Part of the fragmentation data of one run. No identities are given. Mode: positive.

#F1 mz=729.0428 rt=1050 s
strong (>30%): 568.506 570.522 586.516 587.521 588.532 589.538
medium (5-30%): 249.220 266.247 285.258 292.262 302.283 304.299 305.304 344.294 362.306 363.308 364.317 550.495 552.513 569.511 571.528 590.545

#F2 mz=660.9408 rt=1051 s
strong (>30%): 279.268 395.253 617.488 618.490
medium (5-30%): 173.021 209.190 221.229 235.244 261.258 263.274 280.271 281.280 297.278 298.284 396.258 519.513 521.491 619.494
weak (<5%): 193.197 255.272 262.259 473.225

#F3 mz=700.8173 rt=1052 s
strong (>30%): 559.507 560.510
medium (5-30%): 279.267 280.264 306.279 561.515 573.503 574.515
weak (<5%): 263.236 285.279 304.296 554.489 572.500 593.490

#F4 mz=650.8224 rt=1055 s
strong (>30%): 509.491 510.493
medium (5-30%): 268.265 269.270 511.496
weak (<5%): 211.243 269.287

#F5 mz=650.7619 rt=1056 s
strong (>30%): 509.491 510.495
medium (5-30%): 268.264 358.728 511.496 605.490
weak (<5%): 285.279 359.733

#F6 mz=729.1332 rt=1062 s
strong (>30%): 570.521 586.517 588.532 589.535
medium (5-30%): 266.247 285.257 292.261 302.283 304.299 362.305 363.310 364.320 550.495 552.513 553.515 568.508 569.508 571.524 587.522 590.544 668.498 711.542

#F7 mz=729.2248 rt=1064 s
strong (>30%): 570.522 586.518 588.533 589.536
medium (5-30%): 207.211 285.257 287.272 292.265 302.285 304.299 362.305 363.308 364.323 550.496 552.511 568.506 569.511 571.525 587.520 590.543 617.489 711.539

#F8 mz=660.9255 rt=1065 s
strong (>30%): 279.269 395.254 617.488 618.493
medium (5-30%): 173.023 180.043 193.196 221.227 253.250 261.257 263.274 280.272 281.285 297.277 396.256 439.172 519.512 522.491 619.496 636.526 650.505
weak (<5%): 223.240

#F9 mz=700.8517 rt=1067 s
strong (>30%): 559.507 560.512 660.530
medium (5-30%): 280.265 294.278 395.259 561.516 562.519 563.498 572.501 573.504 636.529 661.535 686.544
weak (<5%): 307.286 358.725 461.274 634.509 650.515 662.546

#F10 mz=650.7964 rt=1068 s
strong (>30%): 509.490
medium (5-30%): 268.263 510.495 511.498

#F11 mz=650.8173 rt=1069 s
strong (>30%): 509.491 510.494
medium (5-30%): 268.262 269.264 358.724 426.295 511.498 636.529
weak (<5%): 283.260

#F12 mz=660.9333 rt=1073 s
strong (>30%): 279.267 395.254 617.488 618.492
medium (5-30%): 165.163 173.021 180.044 221.227 261.256 263.274 280.273 281.284 297.279 396.257 519.508 619.494
weak (<5%): 177.161 239.234 262.259 377.244 615.473 636.528

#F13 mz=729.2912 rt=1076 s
strong (>30%): 570.521 586.518 588.531 589.536
medium (5-30%): 207.210 266.249 285.258 287.274 292.262 302.283 304.299 305.303 362.304 550.498 552.514 553.515 568.506 569.508 571.525 587.521 590.546 711.537

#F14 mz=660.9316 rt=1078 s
strong (>30%): 279.267 395.256 617.488 618.491
medium (5-30%): 165.164 173.021 221.227 235.241 236.245 261.256 263.271 280.270 281.283 297.277 313.273 358.729 377.247 396.254 619.491 636.530 650.508
weak (<5%): 492.830

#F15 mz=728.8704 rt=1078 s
strong (>30%): 570.524 586.516 588.531 589.536
medium (5-30%): 266.247 285.257 286.260 302.283 304.299 305.306 344.294 362.306 363.309 364.317 550.495 552.509 553.516 568.504 571.526 572.531 587.523 590.541

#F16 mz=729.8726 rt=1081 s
strong (>30%): 570.523 586.517 588.533 589.535
medium (5-30%): 285.257 286.262 292.264 302.286 304.300 344.290 362.304 363.308 364.321 552.512 568.507 569.509 571.527 572.531 587.517 590.539 617.487 668.499

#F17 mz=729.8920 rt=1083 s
strong (>30%): 570.520 586.518 588.533 589.537
medium (5-30%): 266.248 285.258 292.268 302.286 304.298 362.305 364.320 550.497 552.511 568.509 571.521 572.534 587.521 590.543 660.534 661.534 686.548 687.549

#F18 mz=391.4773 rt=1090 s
strong (>30%): 149.024
medium (5-30%): 150.029 167.033

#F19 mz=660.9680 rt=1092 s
strong (>30%): 413.267 414.268 617.486
medium (5-30%): 173.022 261.258 263.275 279.268 280.271 395.254 396.258 618.494 619.497
weak (<5%): 281.285 297.281 377.243

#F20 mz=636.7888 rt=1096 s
strong (>30%): 268.262 269.285 283.263 285.277 311.292 593.492
medium (5-30%): 241.252 312.292 383.255 391.283 451.778 594.489

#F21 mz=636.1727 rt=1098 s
strong (>30%): 269.284 283.263 311.294 593.489
medium (5-30%): 211.245 212.245 270.284 285.283 299.297 383.254 432.194 495.513 566.386 591.468 594.489

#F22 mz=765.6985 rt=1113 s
strong (>30%): 765.701
medium (5-30%): 561.513 562.517
weak (<5%): 563.520 763.684

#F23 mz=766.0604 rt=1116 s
strong (>30%): 561.513 562.515
medium (5-30%): 357.326 369.323 563.520

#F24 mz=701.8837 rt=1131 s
strong (>30%): 281.051 341.018 355.069 356.071 429.086 559.506 560.509 561.523
medium (5-30%): 223.063 266.999 297.082 304.299 306.278 357.066 371.099 372.101 430.087 445.118 542.525 560.535 562.526 563.505

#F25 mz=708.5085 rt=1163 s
strong (>30%): 495.265 551.326 607.389 663.453 664.454
medium (5-30%): 281.265 307.261 439.201 496.270 552.329 553.334 570.487 608.391 609.395 621.419 639.084 648.526 660.535 665.457 665.492 689.485 708.511

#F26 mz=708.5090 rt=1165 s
strong (>30%): 495.265 551.327 607.390 608.391 663.451 664.454
medium (5-30%): 262.252 439.200 496.268 552.331 553.337 609.393 665.457
weak (<5%): 280.265 570.485

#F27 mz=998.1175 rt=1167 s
strong (>30%): 685.434 995.683
medium (5-30%): 686.447 687.448 854.445 872.806 996.271

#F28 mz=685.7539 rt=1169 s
strong (>30%): 280.264 281.261 307.267 321.274 324.297 395.251 493.380 496.266 547.508 552.316 553.335 554.332 609.403 622.518 636.536 639.466

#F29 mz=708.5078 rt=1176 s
strong (>30%): 495.265 551.327 607.390 663.451 664.456
medium (5-30%): 262.249 439.203 496.269 516.477 552.330 553.331 570.487 608.393 609.394 622.512 648.535 665.458 698.499 705.488 706.499 708.514
weak (<5%): 653.497

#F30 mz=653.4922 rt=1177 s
strong (>30%): 653.494
weak (<5%): 324.297 371.240 607.390 651.481

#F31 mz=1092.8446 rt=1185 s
strong (>30%): 309.278 310.282 1092.850
medium (5-30%): 441.364
weak (<5%): 299.259 335.295 573.522 881.330

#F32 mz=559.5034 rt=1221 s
strong (>30%): 559.504
weak (<5%): 365.257 557.441

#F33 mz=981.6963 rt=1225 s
strong (>30%): 981.699
medium (5-30%): 283.263 309.278 669.465 979.681
weak (<5%): 277.216 278.219 310.279 349.198 559.505 686.467 862.675 867.114 977.666 978.675

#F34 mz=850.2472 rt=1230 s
strong (>30%): 281.050 355.069 429.088
medium (5-30%): 221.083 223.064 266.999 282.051 297.081 299.059 341.018 342.018 356.072 357.069 360.030 371.102 372.102 373.098 430.089 431.088 445.118 446.121 503.108

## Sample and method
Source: Sorangium cellulosum
MS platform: maXis 4G
Preparation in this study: Culture extracts (pools of three biological replicates) and medium blank extracts; LC-MS on maXis 4G qTOF, auto-MS2 versus SPL-MS2 acquisition.
Sample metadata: method: auto-MS2; strain: So ce38; extract: culture extract; medium: H medium
Data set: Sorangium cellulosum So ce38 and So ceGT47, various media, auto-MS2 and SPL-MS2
